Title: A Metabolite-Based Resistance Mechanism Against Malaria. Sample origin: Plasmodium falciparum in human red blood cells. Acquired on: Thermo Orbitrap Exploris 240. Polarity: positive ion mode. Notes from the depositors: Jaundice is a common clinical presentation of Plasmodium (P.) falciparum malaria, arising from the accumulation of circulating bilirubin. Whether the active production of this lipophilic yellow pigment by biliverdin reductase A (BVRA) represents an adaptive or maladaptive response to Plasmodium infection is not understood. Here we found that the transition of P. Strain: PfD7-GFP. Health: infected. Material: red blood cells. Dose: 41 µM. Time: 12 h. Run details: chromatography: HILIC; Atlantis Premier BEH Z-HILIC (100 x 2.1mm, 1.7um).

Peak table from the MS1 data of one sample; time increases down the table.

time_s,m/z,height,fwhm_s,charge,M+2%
1040,838.109,5.1e4,7,-,-
1040,896.369,5.0e4,7,-,-
1040,800.369,4.4e4,7,-,-
1041,130.159,3.9e5,320,-,-
1041,192.976,1.3e5,51,-,-
1041,802.102,1.2e5,6,-,-
1041,797.895,1.1e5,18,-,-
1041,840.721,9.5e4,7,-,-
1041,799.789,8.9e4,6,-,-
1041,845.863,6.0e4,7,-,-
1041,846.270,5.6e4,8,-,-
1041,889.822,5.4e4,8,-,-
1041,896.136,5.3e4,10,-,-
1041,895.466,4.8e4,9,-,-
1042,844.496,1.0e5,7,2,-
1042,896.586,7.8e4,6,-,-
1042,69.045,7.6e4,75,-,-
1042,890.351,6.8e4,7,-,-
1042,802.050,6.5e4,6,-,-
1042,804.575,5.1e4,7,-,-
1042,838.830,5.1e4,7,-,-
1043,723.431,8.4e4,14,-,-
1043,842.111,8.1e4,5,-,-
1043,894.290,7.9e4,14,-,-
1043,374.301,6.4e4,63,-,-
1044,800.050,9.9e4,5,-,-
1044,845.163,8.3e4,11,2,-
1044,723.192,5.5e4,6,-,-
1045,759.752,8.0e4,8,-,-
1045,894.172,6.0e4,5,-,-
1045,118.122,4.7e4,47,-,-
1046,759.402,2.2e5,4,-,-
1046,273.253,7.5e4,62,-,-
1048,113.107,4.3e5,349,-,-
1048,194.117,3.1e5,12,-,-
1048,416.373,4.4e4,65,-,-
1049,117.138,4.8e4,40,-,-
1051,116.107,9.4e4,55,-,-
1051,217.191,5.0e4,58,-,-
1053,115.123,4.2e5,17,1,-
1053,185.165,4.4e4,93,-,-
1055,157.133,9.8e4,87,-,-
1055,143.154,7.2e4,48,-,-
1055,156.149,6.4e4,52,-,-
1056,194.117,2.9e5,6,-,-
1056,182.165,9.0e4,72,-,-
1057,159.149,5.5e4,58,-,-
1057,144.138,5.0e4,44,-,-
1061,115.123,4.2e5,24,-,-
1062,113.107,4.1e5,5,-,-
1062,75.093,5.5e4,43,-,-
1064,118.086,2.3e5,5,-,-
1065,167.154,1.5e5,43,-,-
1066,194.117,2.2e5,6,-,-
1066,85.076,1.8e5,4,-,-
1066,98.071,1.7e5,4,-,-
1066,112.095,5.6e4,48,-,-
1072,194.117,2.1e5,18,-,-
1072,210.196,5.1e4,89,-,-
1074,98.071,1.8e5,4,-,-
1074,85.076,1.6e5,4,-,-
1079,98.071,3.7e5,4,-,-
1090,74.097,1.3e5,4,-,-
1091,124.087,1.3e5,4,-,-
1099,124.087,5.9e4,7,-,-
1106,194.117,1.2e5,9,-,-
1118,131.081,8.5e4,5,-,-
1122,124.087,2.2e5,6,-,-
1123,128.118,9.4e4,13,-,-
1123,81.045,9.2e4,8,-,-
1123,87.091,9.1e4,5,-,-
1123,113.071,4.8e4,6,-,-
1124,131.081,1.1e5,5,-,-
1124,110.071,8.4e4,6,-,-
1124,126.102,5.4e4,18,-,-
1125,194.117,1.1e5,19,-,-
1129,76.039,2.7e5,75,-,-
1133,124.087,1.6e5,6,-,-
1133,131.081,1.1e5,6,-,-
1133,87.091,9.2e4,6,-,-
1133,128.118,8.4e4,5,-,-
1133,103.086,5.6e4,5,-,-
1135,194.117,1.1e5,5,-,-
1136,60.044,3.2e5,29,-,-
1141,128.118,7.1e4,7,-,-
1142,98.071,2.9e5,4,-,-
1142,124.087,1.1e5,4,-,-
1142,131.081,6.8e4,4,-,-
1152,98.071,3.6e5,6,1,-
1152,131.081,9.4e4,6,-,-
1152,87.091,7.8e4,6,-,-
1152,110.071,7.5e4,7,-,-
1152,81.045,7.1e4,6,-,-
1152,128.118,6.7e4,5,-,-
1152,140.082,4.3e4,7,-,-
1153,124.087,1.6e5,6,-,-
1156,194.117,1.2e5,17,-,-
1157,76.039,2.8e5,30,-,-
1159,98.071,3.1e5,4,-,-
1159,124.087,1.4e5,4,-,-
1164,194.117,1.2e5,13,-,-
1165,60.044,4.4e5,30,-,-
1165,98.071,3.2e5,5,-,-
1165,124.087,1.1e5,5,-,-
1165,87.091,8.1e4,6,-,-
1165,113.071,4.8e4,6,-,-
1166,81.045,6.6e4,6,-,-
1177,87.091,1.9e5,4,-,-
1177,131.081,1.8e5,4,-,-
1177,110.071,1.5e5,4,-,-
1177,126.102,9.7e4,10,-,-
1177,103.086,7.5e4,4,-,-
1182,98.071,4.6e5,6,-,-
1182,124.087,2.6e5,5,-,-
1182,87.091,1.5e5,4,-,-
1182,131.081,1.4e5,5,-,-
1182,126.102,7.1e4,7,-,-
1182,103.086,4.9e4,6,-,-
1191,128.118,2.8e5,6,-,-
1191,124.087,2.6e5,4,-,-
1191,87.091,2.4e5,4,-,-
1191,131.081,2.2e5,4,-,-
1191,110.071,1.4e5,4,-,-
1191,126.102,1.0e5,5,-,-
1191,140.082,7.6e4,4,-,-
1191,103.086,7.4e4,4,-,-
1191,112.087,6.1e4,5,-,-
1191,153.113,4.4e4,6,-,-
1192,194.117,1.3e5,19,-,-
1197,194.117,1.1e5,4,-,-
